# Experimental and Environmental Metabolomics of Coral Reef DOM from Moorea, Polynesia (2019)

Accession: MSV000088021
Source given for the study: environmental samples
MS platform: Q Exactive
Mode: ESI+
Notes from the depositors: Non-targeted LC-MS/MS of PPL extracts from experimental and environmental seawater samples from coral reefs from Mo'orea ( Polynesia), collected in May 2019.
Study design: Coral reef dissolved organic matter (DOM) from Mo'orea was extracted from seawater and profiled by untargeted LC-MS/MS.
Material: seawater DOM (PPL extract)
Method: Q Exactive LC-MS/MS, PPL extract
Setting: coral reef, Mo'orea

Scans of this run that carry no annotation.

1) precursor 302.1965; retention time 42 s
81.070:6 84.081:4 102.091:100 123.117:28 128.107:4 302.199:59

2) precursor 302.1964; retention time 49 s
81.070:7 84.081:4 102.091:100 123.117:26 128.107:3 302.199:58

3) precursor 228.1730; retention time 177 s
83.086:4 84.089:4 100.112:100 101.115:92 210.168:61

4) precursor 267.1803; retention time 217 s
81.070:13 87.044:9 89.060:100 99.081:40 109.065:6 111.044:7 128.040:10 129.055:6 133.086:79 151.097:26 161.096:6 189.091:5 203.106:7 222.113:5 231.151:12 249.122:7 249.166:8 250.107:8

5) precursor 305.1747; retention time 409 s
79.054:28 85.029:25 86.097:32 97.065:33 145.101:24 151.075:34 157.101:26 159.117:26 165.091:23 189.127:25 200.165:27 205.122:27 207.138:35 245.153:27 247.133:24 269.154:23 287.164:51 305.175:100

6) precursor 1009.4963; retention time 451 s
85.029:2 161.071:9 162.079:4 187.086:2 203.082:3 205.097:13 249.087:4 309.109:5 353.135:4 395.181:3 547.339:6 565.349:16 583.359:100 715.400:7 877.455:9 1009.496:12

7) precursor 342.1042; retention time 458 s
261.149:2 266.015:3 268.978:12 282.047:4 283.031:3 284.026:13 285.010:30 292.031:3 303.020:4 307.154:4 307.190:2 308.062:8 324.093:100 325.165:2 342.104:8

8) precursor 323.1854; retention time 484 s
95.086:54 105.070:50 107.086:61 119.086:60 133.101:63 145.101:72 157.101:56 159.117:53 185.132:68 227.143:61 231.102:54 245.154:55 259.170:57 273.149:55 287.165:62 300.063:84 305.175:85 323.183:100

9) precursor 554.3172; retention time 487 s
89.060:2 99.044:2 117.055:21 140.038:100 376.252:23 554.319:6

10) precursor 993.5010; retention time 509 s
161.071:7 162.079:4 187.087:2 203.082:2 205.097:10 249.088:3 309.108:2 531.342:2 549.353:13 567.364:100 699.405:5 861.461:6 993.503:10

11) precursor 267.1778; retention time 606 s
95.086:3 105.034:28 109.101:2 121.101:3 135.117:2 149.060:100 217.195:6 267.178:64

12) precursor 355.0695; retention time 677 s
75.026:3 83.086:3 91.057:100 93.037:4 95.085:2 105.034:4 109.101:3 114.074:4 135.117:2 187.112:3 193.102:2 267.000:2 268.978:29 285.010:74 303.021:13 355.070:72

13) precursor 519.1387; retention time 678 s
91.057:19 149.045:28 167.055:30 221.085:4 223.064:5 225.043:5 239.094:7 281.051:16 283.031:10 299.062:100 344.977:23 345.016:2 359.028:7 415.036:10

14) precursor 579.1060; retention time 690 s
75.027:5 91.057:100 106.996:4 149.045:59 167.056:99 221.084:6 239.096:7 268.978:8 281.051:10 283.029:9 285.008:19 299.062:66 355.070:23 359.029:28 418.996:27 475.006:26 493.013:7 504.135:4

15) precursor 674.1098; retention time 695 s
91.057:59 149.045:55 167.055:100 223.064:6 225.043:12 239.095:9 283.029:5 285.012:4 299.062:15 344.974:8 359.031:14 415.036:8 418.996:38 460.952:11 478.963:9 534.970:96 552.980:23 623.042:19

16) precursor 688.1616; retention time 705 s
91.057:100 149.045:24 167.055:47 221.085:10 223.064:46 225.043:23 239.095:26 281.050:12 285.010:29 299.062:75 344.977:44 355.070:71 359.029:33 371.101:14 400.984:14 415.037:50 418.996:70 489.056:29

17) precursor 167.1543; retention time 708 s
109.076:3 124.087:2 125.082:100 150.103:5 167.154:55

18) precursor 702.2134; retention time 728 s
91.057:64 149.045:15 167.055:21 223.064:46 225.043:28 227.022:7 268.978:14 281.051:10 285.010:56 297.082:9 299.062:61 303.020:8 341.018:8 355.070:100 359.028:65 371.101:26 373.081:10 429.089:29

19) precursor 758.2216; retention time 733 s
91.057:37 149.045:25 167.056:33 221.084:14 225.043:19 227.023:7 239.095:23 281.051:19 283.031:5 285.010:12 299.062:100 342.998:4 344.977:20 355.070:13 359.029:34 415.037:12 429.088:9 503.107:5

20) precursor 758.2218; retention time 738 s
91.057:33 149.045:25 167.056:31 221.085:12 225.043:20 227.022:5 239.095:24 281.051:14 283.030:6 285.009:8 299.062:100 341.019:4 344.977:15 355.070:15 359.029:36 415.037:12 429.088:11 503.107:6

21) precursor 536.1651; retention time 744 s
91.057:12 149.045:21 167.055:26 221.084:4 223.064:4 225.043:5 239.095:8 281.051:18 283.031:7 299.062:100 344.977:14 359.029:9 415.037:13 503.108:3

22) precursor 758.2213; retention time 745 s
91.057:36 149.045:25 167.055:32 221.086:12 225.043:22 227.022:6 239.095:22 281.052:14 283.032:9 285.010:9 299.062:100 341.019:4 342.997:4 344.976:15 355.069:14 359.029:35 415.035:15 429.092:9

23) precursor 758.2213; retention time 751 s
91.057:35 149.045:26 167.056:35 221.084:11 225.043:21 227.022:4 239.095:22 281.051:15 283.031:4 285.010:10 299.062:100 341.017:4 342.997:5 344.977:15 355.070:12 359.029:38 415.037:10 429.090:9

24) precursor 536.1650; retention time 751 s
91.057:13 149.045:19 167.056:27 221.084:4 223.064:5 225.044:5 239.095:7 281.051:16 283.031:5 299.062:100 344.977:17 359.027:7 415.037:14 503.108:4

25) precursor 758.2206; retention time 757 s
91.057:33 149.045:22 167.055:30 221.085:12 225.043:23 227.022:4 239.095:22 281.052:15 283.031:6 285.009:7 299.062:100 341.018:5 344.977:12 355.069:14 359.029:37 415.037:15 429.088:10 503.107:7

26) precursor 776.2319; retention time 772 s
91.057:71 149.045:20 167.055:25 223.064:33 225.043:29 227.022:7 268.978:16 281.051:16 285.010:62 297.083:7 299.062:86 303.020:7 341.018:8 355.070:100 359.029:57 371.101:28 373.081:10 429.089:22

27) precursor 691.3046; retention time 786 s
81.070:3 83.086:2 85.101:2 93.070:2 95.086:5 97.101:2 109.101:3 357.147:100 375.167:2 550.490:21

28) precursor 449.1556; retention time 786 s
91.054:3 105.070:5 177.000:4 281.099:4 283.114:3 355.066:4 363.072:8 365.087:6 367.105:3 381.082:15 383.098:44 385.113:22 403.124:100 408.129:14 421.135:56 426.140:62 444.151:10 449.156:4

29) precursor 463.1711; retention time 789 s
91.057:10 167.056:9 248.900:18 299.062:11 359.026:8 360.029:19 383.096:21 389.186:13 395.098:9 397.113:34 403.124:10 417.139:65 422.145:15 430.090:10 435.151:46 440.156:100 458.167:18 463.169:9

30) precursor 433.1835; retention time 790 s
232.928:7 250.937:4 351.127:4 369.140:15 387.151:100 405.162:84 410.168:4 423.173:8 428.178:4

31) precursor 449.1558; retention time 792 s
91.054:6 105.070:4 177.000:3 248.901:5 266.912:3 281.099:7 363.072:5 365.084:5 367.103:4 381.082:14 383.097:42 385.113:18 403.124:100 408.129:15 421.135:64 426.140:91 444.149:17 449.155:5

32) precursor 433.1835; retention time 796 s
93.886:3 108.892:3 118.946:3 232.929:14 250.939:5 292.836:4 351.128:4 369.142:12 387.152:85 405.162:100 410.173:4 423.171:8 428.175:4
